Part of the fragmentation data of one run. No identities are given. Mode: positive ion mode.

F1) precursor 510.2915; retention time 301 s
Peak m/z	Intensity
510.2924	49
429.7645	4
429.2620	10
311.2464	9
311.1785	4
311.0533	6
293.0417	10
274.1283	7
266.1260	6
265.1234	100
256.1179	4
237.2041	9
219.1917	6
156.0114	15
147.0054	4

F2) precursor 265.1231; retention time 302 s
Peak m/z	Intensity
265.1206	6
233.0161	9
227.0053	7
217.0196	8
203.0029	10
191.0017	17
176.9842	8
166.9995	25
158.9718	9
156.0119	41
148.9867	58
147.0059	9
130.9740	100
127.9955	7
121.0718	7
112.9603	9
98.9436	14
96.9963	6

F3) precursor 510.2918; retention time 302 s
Peak m/z	Intensity
510.2923	37
508.2692	12
507.2655	26
429.7663	6
429.2619	9
313.2626	16
311.2455	12
311.1775	5
311.0543	7
293.0428	10
274.1290	8
266.1257	6
265.1229	100
237.2050	16
219.1929	7
194.9828	20
176.9711	7
156.0111	16

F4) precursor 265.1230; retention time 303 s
Peak m/z	Intensity
233.0142	8
218.9982	8
203.0013	10
200.9876	7
191.0018	15
166.9997	28
158.9727	9
156.0121	33
148.9868	72
147.0028	7
136.9047	8
130.9740	100
121.0726	9
118.9883	9
112.9612	7
98.9444	12
96.9960	8
95.0527	7

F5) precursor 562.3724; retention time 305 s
Peak m/z	Intensity
562.3724	100
132.0747	20
105.0793	4
104.0759	61

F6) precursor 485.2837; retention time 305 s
Peak m/z	Intensity
314.2658	24
313.2621	100
172.9978	6
154.9865	11
98.9525	7

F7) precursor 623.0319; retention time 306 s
Peak m/z	Intensity
623.0322	100
621.4184	4
621.2618	7
558.0139	25
541.0065	9
540.0040	74
477.9859	27
475.9894	15
457.9797	5
455.9828	12
415.9649	9
413.9712	9
393.9628	14
351.9507	5
331.9429	8
289.9312	4

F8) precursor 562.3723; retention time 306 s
Peak m/z	Intensity
562.3721	100
133.0782	3
132.0745	22
105.0796	5
104.0761	77
86.0629	3

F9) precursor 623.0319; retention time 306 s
Peak m/z	Intensity
623.0316	100
621.4193	4
621.2601	5
558.0146	23
541.0061	9
540.0036	81
477.9847	27
475.9896	16
457.9782	5
455.9826	15
415.9648	11
413.9702	10
393.9628	15
351.9509	5
331.9429	8
291.9243	4
289.9310	5

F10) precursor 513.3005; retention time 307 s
Peak m/z	Intensity
513.3005	100
351.2371	1
340.2857	1
339.2787	10
265.2350	1
265.1227	1
184.0511	1
156.0104	1
137.0687	1
135.0927	1
132.0748	2
121.0727	1
109.0683	1
104.0762	9
95.0531	1
83.0499	1

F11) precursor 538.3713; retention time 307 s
Peak m/z	Intensity
538.3706	100
536.3846	2
535.3766	7
236.1330	2
133.0779	2
132.0749	23
105.0798	3
104.0758	65

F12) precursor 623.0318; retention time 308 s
Peak m/z	Intensity
623.0325	100
558.0154	31
541.0081	9
540.0041	90
477.9857	35
475.9899	21
457.9780	6
455.9823	17
415.9666	13
413.9710	14
395.9592	4
393.9636	21
351.9499	8
331.9431	10
290.9137	4
289.9299	7
269.9223	4

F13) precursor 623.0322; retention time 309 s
Peak m/z	Intensity
623.0316	100
558.0158	28
541.0068	10
540.0044	84
478.9802	4
477.9853	31
475.9890	19
457.9792	6
455.9824	14
415.9658	12
413.9707	11
393.9627	18
351.9502	8
333.9387	4
331.9432	10
329.9469	4
290.9149	4
289.9314	5

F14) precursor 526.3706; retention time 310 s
Peak m/z	Intensity
526.3710	100
523.3834	2
510.2190	3
492.2081	5
463.2168	1
437.1948	2
133.0746	2
132.0750	15
118.0194	1
105.0791	4
104.0758	45

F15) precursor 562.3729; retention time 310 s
Peak m/z	Intensity
562.3715	100
523.2377	4
501.3003	3
488.8740	3
475.2052	8
371.1514	2
341.1910	3
311.0565	4
209.0938	3
158.9769	4
133.0795	4
132.0738	11
105.0809	6
104.0756	44
86.0622	4

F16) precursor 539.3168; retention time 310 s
Peak m/z	Intensity
539.3165	100
537.3154	10
275.1004	8
229.0548	7
141.9976	5
132.0765	7
104.0757	26

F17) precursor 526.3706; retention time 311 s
Peak m/z	Intensity
526.3695	92
524.3821	41
523.3801	100
510.2098	5
492.2086	6
437.2036	7
365.1422	5
285.0275	4
236.1341	9
198.9524	7
184.0520	5
160.0740	4
144.0758	5
132.0748	23
119.0601	6
104.0756	69
100.0807	6
86.0639	6

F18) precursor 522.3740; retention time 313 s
Peak m/z	Intensity
522.3762	100
505.3636	1
504.3631	4
433.2885	1
339.2764	1
237.1368	2
236.1321	23
185.0558	2
184.0517	19
144.0763	4
124.9721	1
104.0758	5
100.0799	1
93.0373	1
91.0219	1
86.0616	1

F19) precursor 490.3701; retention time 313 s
Peak m/z	Intensity
490.3679	100
474.1718	8
418.1649	15
401.1543	8
387.1742	13
383.1450	6
339.2793	10
327.1551	12
311.2479	11
299.2445	7
284.6926	6
220.9140	8
178.0858	14
133.0766	7
132.0744	32
121.0719	7
109.0708	14
104.0767	71

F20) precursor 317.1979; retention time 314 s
Peak m/z	Intensity
317.1968	100
232.9086	7
225.0241	7
211.0993	7
183.0905	8
173.0730	7
171.0938	15
159.0918	9
158.0848	7
157.0775	10
147.0538	7
143.0558	10
133.0731	7
121.0710	9
121.0360	8
119.0565	16
107.0548	9
105.0402	13

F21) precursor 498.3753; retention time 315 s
Peak m/z	Intensity
498.3745	100
495.3149	6
481.3669	8
480.3655	15
437.3810	4
351.1701	6
340.2801	5
339.2759	3
338.2646	5
337.2646	7
263.2188	4
237.1385	11
236.1317	100
144.0743	7
137.0689	5
130.9727	3
95.0535	4

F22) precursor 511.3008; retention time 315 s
Peak m/z	Intensity
341.2835	4
340.2839	25
339.2793	100
265.2367	4
184.0510	3
172.9984	7
154.9857	15
109.0699	4
107.0547	3
98.9528	7
95.0535	4
81.0354	3

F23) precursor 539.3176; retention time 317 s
Peak m/z	Intensity
539.3166	100
537.3372	86

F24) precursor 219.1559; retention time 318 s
Peak m/z	Intensity
219.1558	100
203.1218	52
189.1068	36
188.0984	11
163.0889	30
161.1083	10
147.0552	10
146.0838	11
145.0759	17
135.0927	9
135.0529	14
133.0731	13
131.0581	22
123.0529	14
119.0584	17
105.0351	8
97.9592	10
93.0364	14

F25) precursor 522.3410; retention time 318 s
Peak m/z	Intensity
520.3514	11
519.3700	7
457.2808	7
401.2235	9
285.2198	7
236.1305	21
190.0516	15
184.0525	23
162.0542	8
118.0210	100
100.0817	11
72.0096	8

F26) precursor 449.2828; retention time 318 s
Peak m/z	Intensity
449.2826	100
447.2574	7
446.3891	9
431.1794	5
409.4139	8
271.0687	9
224.9209	5
176.0549	6
173.1096	6
155.0590	7
131.0573	7

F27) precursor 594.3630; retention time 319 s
Peak m/z	Intensity
594.3621	57
282.1042	11
191.0528	8
190.0502	100
162.0530	5
145.0436	9
144.0398	94
135.0579	6
134.0539	66
130.0222	53
116.0412	18
74.0233	11

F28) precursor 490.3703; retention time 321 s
Peak m/z	Intensity
490.3698	100
132.0748	21
105.0796	4
104.0759	65
86.0625	2

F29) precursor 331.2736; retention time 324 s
Peak m/z	Intensity
313.2629	12
311.2079	100
310.2047	23
296.1827	27
295.1792	7
281.1594	12
255.1445	16
254.1348	10
198.0698	9
157.0779	5
145.0757	7
133.0757	6
123.0880	9
119.0572	15
109.0704	12
95.0524	41
85.0673	19
81.0342	8

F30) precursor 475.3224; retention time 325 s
Peak m/z	Intensity
475.3221	16
314.2656	34
313.2618	100
257.2338	17
239.2204	20
236.1316	71
145.0229	13
127.0099	19
109.0710	11
97.0705	10
96.9970	33
95.0518	36
91.0049	15
87.0091	13
85.0665	11
84.9935	18
81.0340	10
71.0484	11

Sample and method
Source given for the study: Rivulariaceae
Acquired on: maXis
Preparation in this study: Cyanobacteria extracts and SPE fractions; UltiMate 3000 UPLC, Kinetex 1.7 um C18 column (50x2.1 mm), maXis Impact HD Q-TOF, ESI.
Sample: method: C18 reversed phase LC-MS/MS, maXis Q-TOF, ESI
Study: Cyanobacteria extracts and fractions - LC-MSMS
